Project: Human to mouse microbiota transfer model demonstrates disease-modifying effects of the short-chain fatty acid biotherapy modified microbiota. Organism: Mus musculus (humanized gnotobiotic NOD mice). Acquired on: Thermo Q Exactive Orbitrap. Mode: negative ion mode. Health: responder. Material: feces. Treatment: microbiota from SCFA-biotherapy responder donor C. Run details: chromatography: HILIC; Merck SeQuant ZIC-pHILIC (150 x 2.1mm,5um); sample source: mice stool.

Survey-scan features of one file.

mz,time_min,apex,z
318.0957,14.09,2.3e6,1
171.0062,14.09,9.5e5,-
333.0280,14.09,7.1e5,-
203.0560,14.09,5.5e5,-
190.0508,14.09,5.3e5,-
231.0510,14.09,5.0e5,-
313.0563,14.09,3.3e5,-
391.1355,14.09,2.8e5,-
277.0561,14.09,2.6e5,-
197.0216,14.09,2.1e5,-
237.0614,14.10,5.5e5,-
202.0355,14.10,3.0e5,-
94.0296,14.10,2.2e5,-
203.0673,14.12,1.9e6,-
157.0140,14.13,8.6e5,-
222.0981,14.13,5.1e5,-
250.0932,14.13,5.0e5,-
306.0909,14.13,2.8e5,-
472.1586,14.13,2.2e5,-
294.0833,14.15,1.1e6,-
341.1345,14.15,3.6e5,-
219.0509,14.18,1.1e6,-
90.9712,14.20,1.1e6,-
231.0982,14.20,4.2e5,-
335.1459,14.20,4.1e5,-
251.1399,14.20,3.7e5,-
295.1295,14.21,5.5e5,-
488.3082,14.21,4.5e5,-
329.0301,14.21,3.7e5,-
207.9919,14.23,1.1e6,-
288.1203,14.23,1.1e6,1
281.1254,14.24,1.3e6,1
489.3024,14.24,5.7e5,1
261.1090,14.24,5.1e5,-
311.1224,14.24,4.8e5,-
182.9931,14.24,4.6e5,-
487.3051,14.26,1.5e6,-
509.0931,14.26,4.4e5,1
245.0427,14.26,3.7e5,-
316.1154,14.27,7.9e5,-
392.1936,14.27,7.0e5,1
320.0441,14.27,7.0e5,-
208.0200,14.27,6.6e5,-
98.9667,14.27,6.3e5,-
364.1252,14.27,5.8e5,-
314.0861,14.27,3.6e5,-
139.0034,14.27,3.1e5,-
197.0555,14.27,2.9e5,-
377.1679,14.29,6.5e5,1
274.1280,14.29,4.5e5,-
209.0663,14.29,4.1e5,-
289.0510,14.29,2.3e5,-
267.1347,14.29,2.3e5,-
250.0386,14.29,2.2e5,-
90.9712,14.30,1.1e6,-
269.1139,14.30,6.8e5,-
319.1148,14.30,5.7e5,-
235.0458,14.30,4.2e5,-
424.1836,14.30,3.5e5,-
146.0300,14.30,2.7e5,-
96.9696,14.32,1.6e6,-
178.0720,14.32,2.2e5,-
174.0769,14.33,5.5e5,-
85.0291,14.33,4.7e5,-
230.0281,14.35,2.6e5,-
368.1568,14.35,2.4e5,-
90.9712,14.36,1.3e6,-
206.0569,14.36,1.1e6,-
202.0720,14.36,6.9e5,-
293.0993,14.36,5.6e5,-
175.0610,14.36,3.9e5,-
428.1675,14.36,2.4e5,-
222.0410,14.36,2.1e5,-
196.0283,14.38,1.7e6,-
218.0667,14.38,1.7e6,1
332.1456,14.38,6.5e5,-
155.0096,14.38,2.4e5,-
171.0297,14.39,4.3e5,-
259.0707,14.39,2.5e5,-
170.0457,14.41,4.4e5,-
201.1242,14.41,2.1e5,-
274.1046,14.42,1.5e6,1
328.0887,14.42,5.4e5,-
336.0725,14.42,3.6e5,-
277.1402,14.42,3.0e5,-
464.2141,14.42,2.7e5,-
144.0665,14.44,9.1e5,-
256.0939,14.44,6.6e5,1
194.0322,14.44,5.1e5,-
288.0716,14.44,3.6e5,-
187.0248,14.44,3.0e5,-
299.0768,14.44,2.9e5,-
254.0780,14.44,2.2e5,-
389.0722,14.45,2.4e6,1
267.0290,14.45,4.2e5,-
383.0997,14.45,3.3e5,-
323.0559,14.45,2.6e5,-
382.1975,14.45,2.4e5,-
470.1470,14.45,2.4e5,-
341.1087,14.47,1.8e6,-
410.1297,14.48,2.3e5,-
173.0453,14.50,4.8e5,-
146.0649,14.50,2.8e5,-
247.1296,14.50,2.5e5,-
414.1616,14.50,2.4e5,-
167.0348,14.50,2.4e5,-
374.1563,14.50,2.2e5,-
243.0621,14.51,3.9e5,-
87.0084,14.51,3.4e5,-
215.0670,14.51,3.1e5,-
118.0508,14.53,2.6e6,-
165.0191,14.53,2.5e6,1
255.0510,14.53,9.3e5,-
286.0592,14.53,5.7e5,-
123.0613,14.53,5.4e5,-
199.0610,14.53,4.6e5,-
261.0608,14.53,3.3e5,-
452.1405,14.53,3.0e5,-
232.0280,14.53,2.2e5,-
260.0768,14.54,9.9e5,-
201.0384,14.54,8.3e5,-
311.0556,14.54,6.9e5,-
121.0293,14.54,6.7e5,-
298.1156,14.54,4.4e5,-
215.1146,14.54,3.1e5,-
342.1123,14.54,2.8e5,-
311.0987,14.54,2.5e5,-
242.0779,14.54,2.4e5,-
238.0389,14.56,8.8e5,-
278.0879,14.56,6.5e5,-
415.1740,14.56,3.7e5,-
334.1254,14.56,3.0e5,-
367.1046,14.57,1.6e6,-
205.0715,14.57,6.0e5,-
291.1559,14.57,4.2e5,-
228.0988,14.57,3.2e5,-
309.1087,14.57,2.2e5,-
163.0247,14.57,2.2e5,-
141.0166,14.59,1.3e6,-
225.0072,14.59,6.2e5,-
285.0284,14.59,5.9e5,-
249.0972,14.59,4.1e5,-
266.0879,14.59,3.7e5,-
425.1669,14.59,2.8e5,-
303.0177,14.59,2.6e5,-
215.0236,14.61,3.3e5,-
226.0831,14.61,3.1e5,-
163.0732,14.61,3.1e5,-
316.0673,14.61,3.0e5,-
345.0978,14.61,2.5e5,-
206.0668,14.62,3.7e5,-
383.1568,14.62,2.7e5,-
271.1291,14.62,2.4e5,-
270.0612,14.64,1.0e6,-
248.0772,14.64,9.4e5,-
227.0229,14.64,7.2e5,-
223.1087,14.64,6.9e5,-
210.0400,14.64,5.1e5,-
218.0327,14.64,3.0e5,-
381.1017,14.64,3.0e5,1
446.1780,14.64,2.7e5,-
363.1118,14.65,2.6e5,-
277.0560,14.65,2.5e5,-
155.0349,14.65,2.3e5,-
188.9861,14.65,2.1e5,-
347.1092,14.65,2.1e5,-
242.0516,14.67,1.6e6,-
146.0298,14.67,3.6e5,-
88.0402,14.68,1.5e6,-
164.0715,14.68,1.2e6,-
146.0648,14.68,6.3e5,-
394.1727,14.68,4.5e5,-
362.1087,14.70,1.7e6,-
225.0613,14.70,4.0e5,-
501.0955,14.70,3.8e5,2
244.0821,14.71,5.2e5,-
87.0084,14.71,4.3e5,-
247.0814,14.71,2.8e5,-
315.1304,14.73,2.3e6,1
191.0195,14.73,2.3e6,-
200.0562,14.73,1.8e6,1
187.1085,14.73,1.5e6,1
202.0831,14.73,1.2e6,-
217.0542,14.73,7.2e5,-
344.0973,14.73,2.3e5,-
276.0721,14.74,6.6e5,-
415.1804,14.74,6.6e5,-
146.0688,14.74,4.5e5,-
325.0345,14.74,4.1e5,-
614.1924,14.74,3.7e5,1
279.0173,14.74,3.1e5,-
349.1362,14.74,2.2e5,-
204.0509,14.76,1.1e6,-
259.0821,14.76,8.8e5,-
299.0407,14.76,6.6e5,-
222.9915,14.76,6.1e5,-
173.0566,14.76,5.3e5,-
225.0403,14.76,2.5e5,-
186.0513,14.77,3.2e5,-
225.0991,14.77,2.4e5,-
